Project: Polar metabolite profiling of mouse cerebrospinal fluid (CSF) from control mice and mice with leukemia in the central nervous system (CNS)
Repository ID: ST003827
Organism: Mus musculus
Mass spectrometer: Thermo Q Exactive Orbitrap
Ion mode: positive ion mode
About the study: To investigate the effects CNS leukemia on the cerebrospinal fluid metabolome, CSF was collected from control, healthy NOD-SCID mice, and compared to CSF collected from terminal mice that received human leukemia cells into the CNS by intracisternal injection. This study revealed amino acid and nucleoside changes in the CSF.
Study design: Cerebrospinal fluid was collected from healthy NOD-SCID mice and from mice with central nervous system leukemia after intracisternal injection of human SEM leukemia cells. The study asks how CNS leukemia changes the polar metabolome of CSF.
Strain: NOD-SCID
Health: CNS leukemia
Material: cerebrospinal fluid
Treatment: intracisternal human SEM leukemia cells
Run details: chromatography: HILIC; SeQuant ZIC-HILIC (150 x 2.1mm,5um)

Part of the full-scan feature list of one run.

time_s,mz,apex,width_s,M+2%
408,277.139,4.0e5,24,-
408,157.133,2.1e5,46,-
410,125.107,3.2e5,83,-
410,299.087,1.6e5,18,-
410,265.081,1.3e5,18,-
411,172.108,1.5e6,40,-
411,160.097,1.3e6,22,-
411,440.942,4.1e5,52,-
411,188.055,3.8e5,27,-
411,428.275,3.5e5,43,-
411,199.180,2.0e5,14,-
411,98.060,1.4e5,8,-
413,210.097,2.4e5,46,-
413,140.034,1.5e5,13,-
414,407.184,1.0e6,16,-
414,177.102,4.5e5,13,-
414,294.118,4.5e5,46,-
414,234.144,1.7e5,18,-
416,179.081,2.3e6,33,-
416,305.134,1.1e6,46,-
416,284.196,9.3e5,29,-
416,271.139,9.0e5,18,-
416,267.097,6.0e5,111,-
416,235.128,4.4e5,33,-
416,280.150,3.8e5,14,-
416,114.091,3.8e5,87,-
416,236.112,3.4e5,71,-
416,177.066,2.1e5,30,-
416,338.144,1.8e5,11,-
416,273.253,1.6e5,11,-
418,253.118,6.6e5,22,-
418,308.133,4.5e5,51,-
418,159.113,3.2e5,24,-
418,431.383,3.1e5,38,-
418,267.154,2.2e5,38,-
418,213.048,1.3e5,10,-
419,176.128,5.6e5,22,-
419,240.109,5.3e5,19,-
419,129.102,4.4e5,24,-
419,158.092,3.9e5,37,-
419,354.149,2.4e5,14,-
419,279.118,2.4e5,38,-
419,182.165,2.1e5,32,-
419,289.055,1.8e5,24,-
419,316.150,1.8e5,30,-
421,186.123,6.6e5,49,-
421,194.084,3.9e5,38,-
421,74.099,2.6e5,13,-
421,436.341,2.5e5,29,-
421,191.066,2.5e5,21,-
422,252.134,2.3e5,16,-
422,309.137,2.1e5,6,-
424,251.102,9.6e5,25,-
424,332.144,2.8e5,21,-
424,119.060,2.0e5,33,-
426,232.129,1.2e6,13,-
426,380.090,9.9e5,45,-
426,89.071,5.8e5,33,-
426,208.092,4.7e5,13,-
426,165.102,3.5e5,10,-
426,326.070,3.0e5,24,-
426,215.074,2.4e5,30,-
426,396.085,2.1e5,8,-
426,151.079,2.1e5,21,-
427,181.028,1.3e6,35,-
427,310.112,1.2e6,37,-
427,230.113,1.2e6,22,-
427,288.107,1.2e6,21,-
427,158.165,6.2e5,24,-
427,413.140,6.1e5,11,-
427,120.060,5.5e5,8,-
427,544.047,4.7e5,13,-
427,349.140,4.2e5,10,-
427,224.039,3.9e5,11,-
427,254.113,3.9e5,48,-
427,112.087,3.5e5,19,-
427,109.076,3.3e5,72,-
427,381.149,2.9e5,8,-
427,218.987,2.9e5,10,-
427,215.139,2.4e5,27,-
427,124.024,2.2e5,29,-
427,248.124,2.2e5,16,-
427,227.139,2.0e5,16,-
427,207.097,1.9e5,13,-
427,160.087,1.7e5,10,-
429,180.113,2.4e6,18,-
429,267.133,2.4e6,8,-
429,206.077,6.3e5,32,-
429,214.118,4.5e5,64,-
429,222.055,3.0e5,18,-
429,143.118,2.9e5,21,-
429,338.155,2.9e5,6,-
429,140.002,2.7e5,33,-
429,210.123,2.6e5,13,-
429,264.155,2.6e5,6,-
429,309.128,2.3e5,10,-
429,234.116,2.2e5,18,-
430,393.168,1.0e6,10,-
430,299.123,7.0e5,29,-
430,168.069,5.7e5,24,-
430,167.048,4.5e5,22,-
430,241.117,4.2e5,10,-
430,265.129,3.6e5,8,-
430,220.117,3.0e5,21,-
432,211.069,2.2e6,5,-
432,205.118,1.9e6,8,-
432,242.113,8.2e5,14,-
432,120.069,6.9e5,17,-
432,228.086,6.0e5,51,-
432,196.108,3.8e5,54,-
432,194.092,3.5e5,11,-
432,281.112,3.4e5,16,-
432,218.102,3.4e5,84,-
432,375.139,3.2e5,10,-
432,217.154,3.1e5,10,-
432,355.113,2.3e5,21,-
434,198.076,2.2e6,11,-
434,234.144,2.2e6,8,-
434,289.102,2.2e6,11,-
434,129.066,2.2e6,8,-
434,335.107,2.1e6,6,-
434,259.092,2.0e6,13,-
434,347.108,2.0e6,11,-
434,368.127,1.9e6,8,-
434,180.065,1.9e6,8,-
434,367.004,1.6e6,11,-
434,331.113,1.6e6,11,-
434,362.144,1.6e6,13,-
434,308.144,1.6e6,6,-
434,195.076,1.5e6,13,-
434,559.997,1.5e6,8,-
434,436.144,1.4e6,8,-
434,271.092,1.2e6,22,-
434,226.071,1.1e6,11,-
434,286.103,1.1e6,10,-
434,257.113,1.1e6,22,-
434,310.163,1.1e6,11,-
434,299.075,1.0e6,13,-
434,147.076,9.8e5,10,-
434,287.087,9.3e5,16,-
434,273.060,8.9e5,10,-
434,422.128,8.3e5,11,-
434,186.039,7.7e5,13,-
434,261.144,7.7e5,10,-
434,304.149,7.4e5,19,-
434,168.011,6.0e5,10,-
434,270.108,5.9e5,14,-
434,350.097,5.8e5,8,-
434,444.031,5.6e5,13,-
434,205.082,5.5e5,10,-
434,357.092,5.4e5,10,-
434,346.124,5.4e5,13,-
434,228.097,5.4e5,22,-
434,386.118,5.2e5,10,-
434,202.090,5.2e5,19,-
434,283.092,5.2e5,22,-
434,272.123,4.8e5,32,-
434,298.102,4.7e5,24,-
434,123.096,4.5e5,16,-
434,301.150,4.4e5,8,-
434,258.108,4.3e5,13,-
434,246.108,3.9e5,16,-
434,438.162,3.8e5,8,-
434,210.076,3.8e5,6,-
434,357.128,3.7e5,8,-
434,302.207,3.3e5,14,-
434,336.128,3.1e5,25,-
435,290.086,2.3e6,10,-
435,303.081,2.3e6,10,-
435,387.102,2.3e6,14,-
435,266.086,2.2e6,13,-
435,264.071,1.8e6,8,-
435,178.107,1.6e6,10,-
435,143.045,1.6e6,8,-
435,109.040,1.6e6,11,-
435,305.097,1.4e6,13,-
435,359.107,1.4e6,13,-
435,377.118,1.3e6,10,-
435,361.123,1.3e6,10,-
435,303.070,1.3e6,11,-
435,241.081,1.1e6,19,-
435,314.086,1.1e6,13,-
435,317.097,1.1e6,13,-
435,277.102,1.1e6,14,-
435,299.086,1.1e6,11,-
435,176.037,1.1e6,8,-
435,125.034,1.0e6,6,-
435,341.097,1.0e6,13,-
435,347.096,9.9e5,14,-
435,270.060,9.6e5,10,-
435,454.054,9.6e5,6,-
435,329.097,9.1e5,11,-
435,316.113,8.4e5,13,-
435,120.061,8.0e5,16,-
435,253.081,7.3e5,19,-
435,561.993,7.2e5,6,-
435,85.028,7.1e5,24,-
435,359.060,6.8e5,8,-
435,305.086,6.8e5,10,-
435,158.058,6.7e5,5,-
